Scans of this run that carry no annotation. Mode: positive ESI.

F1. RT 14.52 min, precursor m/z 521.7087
- SMALL, up to 20%: 454.076; 503.347; 157.960; 174.921; 362.230; 502.329; 297.177; 393.004; 310.179; 422.255; 200.986; 392.223; 505.328; 455.194; 454.456; 447.259; 502.492; 432.184; 298.210
- LARGE, over 20%: 453.235; 296.224; 504.235

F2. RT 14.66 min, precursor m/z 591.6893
- SMALL, up to 20%: 409.147; 283.036; 340.803; 559.334; 357.053; 573.923; 297.021; 281.051; 324.003; 410.147; 555.462
- LARGE, over 20%: 573.324; 589.387; 572.370; 574.354; 312.128; 322.209; 291.057; 296.037; 571.454; 452.428; 458.928

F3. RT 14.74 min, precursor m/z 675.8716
- SMALL, up to 20%: 337.001; 463.135; 218.079; 607.292; 449.121; 351.091; 564.164; 232.113; 352.171; 249.981; 542.274; 655.382; 389.908
- LARGE, over 20%: 335.977; 563.183; 541.266; 350.029; 388.924; 549.154; 419.015; 657.360; 353.998

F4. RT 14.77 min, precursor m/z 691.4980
- SMALL, up to 20%: 549.266; 503.263; 561.304; 603.445; 545.313; 579.295; 585.836; 235.962; 673.024; 366.812; 477.021; 219.090
- LARGE, over 20%: 563.201; 349.991; 577.247; 551.525; 336.004; 578.219; 463.194; 351.022; 564.160; 232.105

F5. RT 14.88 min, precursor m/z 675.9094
- SMALL, up to 20%: 350.039; 419.995; 563.258; 656.335; 549.245; 285.040; 657.368; 391.115; 218.015; 463.147; 564.206; 669.415; 449.045
- LARGE, over 20%: 654.369; 541.261; 655.362; 419.019; 653.480; 262.986; 542.318; 336.055

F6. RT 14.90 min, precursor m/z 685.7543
- SMALL, up to 20%: 683.469; 653.316; 680.380; 678.371; 195.972; 679.407; 427.042; 677.346; 654.351; 597.223; 667.424; 655.459; 428.887; 405.147; 519.030; 666.596; 681.547; 493.091; 214.004
- LARGE, over 20%: 668.389; 640.337; 641.386

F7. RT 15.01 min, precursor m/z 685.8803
- SMALL, up to 20%: 684.309; 640.289; 628.367; 618.053; 377.180; 446.116; 210.053; 309.092; 668.710; 666.242; 415.022; 616.333; 638.334; 416.053
- LARGE, over 20%: 668.331; 669.359; 641.386; 604.195; 653.459; 639.899; 527.178; 517.125

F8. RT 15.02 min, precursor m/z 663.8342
- SMALL, up to 20%: 496.163
- LARGE, over 20%: 607.332; 551.242; 495.164; 552.205; 608.330

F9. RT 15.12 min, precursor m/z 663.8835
- LARGE, over 20%: 607.338; 551.262; 552.221; 495.138; 608.309; 496.151

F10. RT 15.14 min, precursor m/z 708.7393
- SMALL, up to 20%: 608.328; 551.268; 552.297
- LARGE, over 20%: 663.413; 607.386; 664.387

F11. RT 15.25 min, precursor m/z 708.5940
- SMALL, up to 20%: 608.334; 551.282; 552.245
- LARGE, over 20%: 663.417; 607.351; 664.389

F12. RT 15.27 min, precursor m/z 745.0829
- SMALL, up to 20%: 607.322; 665.361
- LARGE, over 20%: 663.402; 664.364

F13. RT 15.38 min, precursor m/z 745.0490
- SMALL, up to 20%: 665.416; 607.407
- LARGE, over 20%: 663.451; 664.405

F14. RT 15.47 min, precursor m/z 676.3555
- SMALL, up to 20%: 632.691; 658.436; 564.328; 353.129; 550.127; 449.093; 350.992; 657.352; 656.434; 456.219; 565.071; 337.085; 296.235; 283.084
- LARGE, over 20%: 336.028; 563.263; 549.197; 338.202; 631.602; 352.230; 350.072; 463.130

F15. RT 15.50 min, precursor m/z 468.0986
- SMALL, up to 20%: 326.148; 397.147; 451.191; 325.184; 351.184; 423.177; 296.319; 406.280; 436.121; 362.180; 142.947; 448.294; 352.245; 422.247; 188.913; 338.054; 378.267
- LARGE, over 20%: 396.256; 324.193; 350.259; 368.259; 283.009

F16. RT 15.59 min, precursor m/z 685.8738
- SMALL, up to 20%: 669.543; 667.906; 683.368; 585.535; 640.066; 195.989; 543.236; 471.009; 350.086; 368.882; 404.272; 616.456; 653.275; 251.928; 281.022; 213.992; 648.335; 571.282
- LARGE, over 20%: 669.361; 668.340; 640.309; 641.275

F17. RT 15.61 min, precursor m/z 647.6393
- SMALL, up to 20%: 611.356; 565.299; 368.092; 259.011; 255.079; 385.098; 566.222; 620.408; 365.042; 241.074; 239.025; 248.950; 283.097; 223.036; 331.107; 244.982; 628.447; 271.007
- LARGE, over 20%: 629.434; 367.080; 630.445; 349.095

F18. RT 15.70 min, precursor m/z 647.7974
- LARGE, over 20%: 629.394; 630.464; 367.193; 447.036; 269.226; 460.104; 309.172; 559.350; 310.297; 439.062; 349.149; 533.283; 611.397; 580.359; 477.303; 628.497; 629.515; 614.563; 390.118; 246.989; 383.209; 587.273

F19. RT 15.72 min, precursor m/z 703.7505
- SMALL, up to 20%: 309.036; 367.959; 615.364; 396.991; 531.156
- LARGE, over 20%: 388.946; 569.256; 503.199; 633.471; 570.401; 418.961; 349.927; 701.362; 634.407; 504.164; 686.387; 685.419; 563.554; 577.281; 350.096; 533.991; 656.378

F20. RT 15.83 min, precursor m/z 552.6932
- SMALL, up to 20%: 257.925; 229.981; 240.947; 185.959; 212.985; 241.944; 213.956; 216.955; 535.331; 536.283; 211.992; 480.186; 254.997; 246.991; 311.943; 215.002; 438.089; 210.990; 297.975
- LARGE, over 20%: 228.975; 256.905; 255.968

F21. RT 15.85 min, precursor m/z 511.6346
- SMALL, up to 20%: 425.223; 493.308; 297.231; 426.220
- LARGE, over 20%: 443.205; 296.264; 444.182

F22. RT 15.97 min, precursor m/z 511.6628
- SMALL, up to 20%: 425.191; 297.188; 493.310
- LARGE, over 20%: 443.210; 296.192; 444.208

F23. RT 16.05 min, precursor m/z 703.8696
- SMALL, up to 20%: 420.097; 684.510; 262.945; 503.173; 256.978; 349.945
- LARGE, over 20%: 569.309; 418.994; 570.328

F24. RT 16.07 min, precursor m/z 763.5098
- SMALL, up to 20%: 683.431; 680.929; 561.323; 482.270
- LARGE, over 20%: 681.436; 682.424

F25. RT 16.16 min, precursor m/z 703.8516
- SMALL, up to 20%: 635.520; 656.444; 684.461; 577.285; 466.178; 419.022; 685.371; 368.022; 578.366; 401.022; 667.303; 486.023; 686.509; 525.210; 684.264; 686.715
- LARGE, over 20%: 569.283; 418.906; 701.392; 503.172; 262.942; 570.331

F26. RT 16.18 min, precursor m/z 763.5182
- SMALL, up to 20%: 500.231; 483.260; 681.890; 499.190; 481.322; 681.354; 498.278; 236.015; 719.456; 678.334; 551.147; 679.960; 461.147; 683.381; 602.334
- LARGE, over 20%: 682.386; 482.273; 480.228; 683.318

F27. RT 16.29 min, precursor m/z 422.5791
- SMALL, up to 20%: 350.164; 134.065; 322.089; 148.049; 351.167; 338.103
- LARGE, over 20%: 336.124; 337.084

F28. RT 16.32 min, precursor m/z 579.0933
- SMALL, up to 20%: 338.235; 560.384; 323.192; 558.442; 559.163; 438.147; 433.084; 212.904; 311.983; 211.072; 313.079; 510.215; 511.249; 509.178; 257.834; 424.303; 501.489; 406.043; 536.212; 227.053
- LARGE, over 20%: 310.215; 311.182

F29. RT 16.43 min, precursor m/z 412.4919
- SMALL, up to 20%: 366.201; 322.192; 309.256; 394.208; 364.194; 348.292; 306.163; 395.231; 237.988; 337.195; 297.226; 349.169; 324.267; 126.070; 338.294; 380.253; 281.019; 166.993
- LARGE, over 20%: 308.190; 296.199; 280.125; 354.220

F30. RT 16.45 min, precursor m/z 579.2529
- SMALL, up to 20%: 339.163; 311.163; 560.338; 562.257; 577.357; 559.451; 409.959; 316.022
- LARGE, over 20%: 310.258; 338.223; 226.935

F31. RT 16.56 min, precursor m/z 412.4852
- SMALL, up to 20%: 354.198; 364.215; 267.130; 283.111; 395.238; 324.323; 382.209; 292.272; 230.959; 125.985; 339.147; 336.058; 141.989; 209.053; 368.084; 321.209; 297.178
- LARGE, over 20%: 308.209; 296.179; 394.191; 366.155; 280.212

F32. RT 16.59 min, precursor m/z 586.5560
- SMALL, up to 20%: 371.041
- LARGE, over 20%: 530.256; 474.178; 475.187; 531.253

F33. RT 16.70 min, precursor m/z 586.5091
- SMALL, up to 20%: 530.346; 566.612; 567.224; 531.390; 566.225; 509.334; 250.929
- LARGE, over 20%: 474.174; 530.221; 370.965; 531.197; 475.233

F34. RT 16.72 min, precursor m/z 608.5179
- LARGE, over 20%: 296.227; 589.373; 590.437; 579.362; 394.085; 518.343; 434.116; 606.379; 588.483; 424.959; 571.429; 495.158; 549.068; 590.900; 591.415; 363.959; 349.976; 460.141; 314.209; 460.556; 560.289; 470.084

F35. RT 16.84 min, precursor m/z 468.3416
- SMALL, up to 20%: 308.184; 368.269; 382.231; 296.194; 324.159; 352.183; 366.243
- LARGE, over 20%: 380.206; 381.160

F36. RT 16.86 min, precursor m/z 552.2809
- SMALL, up to 20%: 240.937; 534.422; 298.199; 410.230; 477.117; 396.137; 376.234; 533.437; 216.865; 212.991; 220.972
- LARGE, over 20%: 394.252; 228.965; 395.192; 532.395; 255.935; 377.234; 535.304; 256.974; 378.100; 382.256; 185.970

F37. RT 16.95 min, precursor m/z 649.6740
- SMALL, up to 20%: 603.159; 351.044; 517.375; 613.546; 331.144; 332.130; 614.679; 209.003; 222.975; 259.053; 384.975; 584.210; 250.178; 278.959; 251.071
- LARGE, over 20%: 367.106; 631.463; 527.294; 349.120; 632.421; 528.253; 647.298

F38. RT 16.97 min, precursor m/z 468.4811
- SMALL, up to 20%: 448.237; 381.375; 296.145; 422.089; 338.084; 450.165; 449.225; 416.428; 239.991; 408.084; 405.230; 409.178; 420.241
- LARGE, over 20%: 380.195; 283.056; 451.184; 238.953; 410.260; 452.033; 267.022; 420.836; 280.336

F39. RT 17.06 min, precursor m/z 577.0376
- SMALL, up to 20%: 314.198; 297.187; 447.059; 559.245; 280.094; 492.669; 575.309; 245.193; 560.463; 493.105; 474.244; 369.022; 560.162; 470.678; 504.244; 321.897
- LARGE, over 20%: 310.213; 558.519; 296.214; 559.512

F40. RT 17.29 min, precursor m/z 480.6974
- SMALL, up to 20%: 422.229; 463.313; 462.351; 296.197; 404.052; 444.272; 450.124
- LARGE, over 20%: 408.220; 409.197

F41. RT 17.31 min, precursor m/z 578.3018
- SMALL, up to 20%: 311.254; 296.169; 297.180; 313.116; 314.176; 280.061; 571.741; 496.038; 536.397; 496.414; 560.312; 560.473; 235.022; 540.304; 505.428; 536.929; 361.303; 537.460; 554.524
- LARGE, over 20%: 310.187; 558.558; 559.273

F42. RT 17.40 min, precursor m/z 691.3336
- SMALL, up to 20%: 409.143; 549.484; 572.136; 611.320; 572.314; 350.064; 575.570; 577.240; 649.367; 350.946; 463.083; 503.219; 391.142; 573.330; 432.746; 335.896; 577.960
- LARGE, over 20%: 571.326; 551.470; 549.380; 550.442; 563.228

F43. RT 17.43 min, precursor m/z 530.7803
- SMALL, up to 20%: 512.498; 528.179; 246.054; 528.908; 234.065; 514.462; 520.709; 432.115; 449.991; 499.715; 511.490; 402.929; 474.179; 298.066; 454.084; 510.835; 324.022
- LARGE, over 20%: 296.155; 297.108; 512.295; 513.396

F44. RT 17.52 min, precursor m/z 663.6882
- SMALL, up to 20%: 644.703; 646.076; 616.234; 552.680; 550.224; 406.367; 581.240; 253.022; 496.115; 416.116; 563.334; 564.394; 580.400; 218.053
- LARGE, over 20%: 551.179; 607.293; 523.425; 552.233; 495.193; 608.343; 549.251; 336.081

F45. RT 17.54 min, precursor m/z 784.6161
- SMALL, up to 20%: 502.733; 703.467; 528.147; 569.960; 778.088; 432.970
- LARGE, over 20%: 764.566; 599.551; 741.782; 695.700; 736.477; 537.272; 758.910; 520.258; 722.616; 763.057; 765.514; 739.009; 746.595; 720.522; 538.085; 737.529

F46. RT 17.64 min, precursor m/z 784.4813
- LARGE, over 20%: 764.620; 766.637; 401.691; 700.429; 600.490; 324.115; 660.242; 522.084; 749.898; 737.680; 471.210; 528.116; 684.560; 765.725; 598.652; 765.524; 684.872; 654.246; 495.337; 651.428; 527.459; 682.866

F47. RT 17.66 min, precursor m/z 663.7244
- SMALL, up to 20%: 336.015; 449.111; 550.226; 552.963; 379.241; 377.116; 607.975; 618.520; 591.928; 409.022; 439.029; 535.244
- LARGE, over 20%: 607.302; 551.202; 523.353; 552.137; 496.095; 608.279; 495.081; 549.239

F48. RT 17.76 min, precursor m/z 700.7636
- SMALL, up to 20%: 664.679; 695.869; 655.452; 664.486; 429.178; 634.453; 646.666; 665.691; 623.772; 654.307; 318.053; 600.868; 550.629; 681.569; 306.991; 629.521; 600.491; 357.115; 570.369; 515.991
- LARGE, over 20%: 682.667; 683.704

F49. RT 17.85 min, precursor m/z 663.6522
- SMALL, up to 20%: 549.328; 218.000; 647.329; 551.841; 335.905; 550.317; 449.096; 318.084; 378.897; 616.835; 597.431; 588.179
- LARGE, over 20%: 551.211; 607.272; 608.409; 552.183; 495.079; 496.159; 523.372

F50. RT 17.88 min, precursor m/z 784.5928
- LARGE, over 20%: 597.835; 527.260; 743.144; 663.272; 749.397; 558.334; 685.280; 683.459; 738.969; 522.397; 704.522; 762.084; 509.834; 753.803; 710.450; 756.648; 589.116; 325.053; 398.116; 765.923; 505.273; 737.928

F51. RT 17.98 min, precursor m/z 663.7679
- SMALL, up to 20%: 449.105; 549.106; 335.872; 647.512; 550.238; 563.178; 551.688; 523.403; 354.022; 606.555; 314.022; 217.991; 636.490; 417.053
- LARGE, over 20%: 551.257; 607.312; 496.088; 608.338; 495.116; 552.215

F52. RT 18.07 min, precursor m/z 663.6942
- SMALL, up to 20%: 496.146; 608.258; 549.155; 354.014; 648.338; 496.371; 217.959; 517.585; 551.574; 640.241; 615.647; 606.936; 188.022; 335.943; 555.023
- LARGE, over 20%: 551.179; 607.335; 495.158; 552.255

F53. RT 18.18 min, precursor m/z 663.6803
- SMALL, up to 20%: 647.368; 632.687; 495.714; 489.143; 550.371; 384.928; 564.803; 643.461; 334.178; 496.898; 659.866; 500.897; 218.084; 384.147; 390.992; 499.992
- LARGE, over 20%: 607.341; 551.190; 552.281; 495.238; 496.183; 608.349

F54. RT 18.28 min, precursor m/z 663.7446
- SMALL, up to 20%: 549.248; 495.246; 495.447; 428.366; 636.339; 617.522; 647.617; 494.967; 448.991; 492.710; 645.178; 648.445; 606.987
- LARGE, over 20%: 607.329; 551.245; 608.352; 496.148; 552.252

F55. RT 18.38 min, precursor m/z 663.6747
- SMALL, up to 20%: 496.124; 549.175; 522.710; 337.022; 621.335; 549.323; 649.342; 647.549; 607.982; 564.302; 607.754; 491.459; 562.178
- LARGE, over 20%: 551.241; 607.287; 552.150; 608.370; 495.140

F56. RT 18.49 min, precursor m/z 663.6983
- SMALL, up to 20%: 552.013; 549.161; 552.254; 622.241; 550.188; 655.366; 389.687; 334.931; 270.242; 501.211; 554.428; 647.259; 648.348; 649.484; 574.566; 333.847; 548.022
- LARGE, over 20%: 551.198; 607.303; 608.257; 495.090; 496.182

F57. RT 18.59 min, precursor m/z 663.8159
- SMALL, up to 20%: 495.157; 552.213; 496.026; 637.149; 496.245; 333.925; 332.990; 647.357; 599.865; 634.200; 471.773; 623.118; 627.463
- LARGE, over 20%: 607.296; 551.223; 608.285

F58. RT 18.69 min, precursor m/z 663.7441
- SMALL, up to 20%: 608.430; 608.184; 496.135; 549.163; 572.018; 590.241; 550.847; 334.079; 647.455
- LARGE, over 20%: 607.292; 551.210; 552.213; 495.124

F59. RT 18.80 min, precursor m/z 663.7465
- SMALL, up to 20%: 495.113; 496.088; 549.251; 619.648; 333.959; 575.022; 480.460; 494.054; 523.054; 337.022; 615.987; 264.959; 606.429; 607.869
- LARGE, over 20%: 551.219; 607.324; 608.303; 552.235

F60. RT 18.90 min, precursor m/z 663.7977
- SMALL, up to 20%: 496.139; 551.308; 333.993; 495.868
- LARGE, over 20%: 607.334; 495.184; 551.175; 552.202; 608.310

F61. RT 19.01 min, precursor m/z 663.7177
- SMALL, up to 20%: 264.959; 647.421; 523.457; 308.929; 552.747; 523.898; 261.991; 579.628; 460.209; 511.084; 549.178; 384.937; 316.116; 524.164; 607.570
- LARGE, over 20%: 551.138; 552.266; 607.274; 608.342; 495.160; 333.950; 496.098

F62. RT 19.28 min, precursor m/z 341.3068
- SMALL, up to 20%: 167.113; 163.051; 139.114; 122.029; 121.142
- LARGE, over 20%: 109.123; 157.022; 185.053; 284.940; 285.086; 254.990; 261.302; 224.959; 125.959; 103.085; 253.148; 187.116

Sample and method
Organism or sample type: Fungi
MS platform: amaZon X
Preparation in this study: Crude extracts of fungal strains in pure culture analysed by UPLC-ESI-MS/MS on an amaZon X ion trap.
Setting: root endosphere isolate
Method: UPLC-ESI-MS/MS, amaZon X
Material: crude extract of pure fungal culture
Study: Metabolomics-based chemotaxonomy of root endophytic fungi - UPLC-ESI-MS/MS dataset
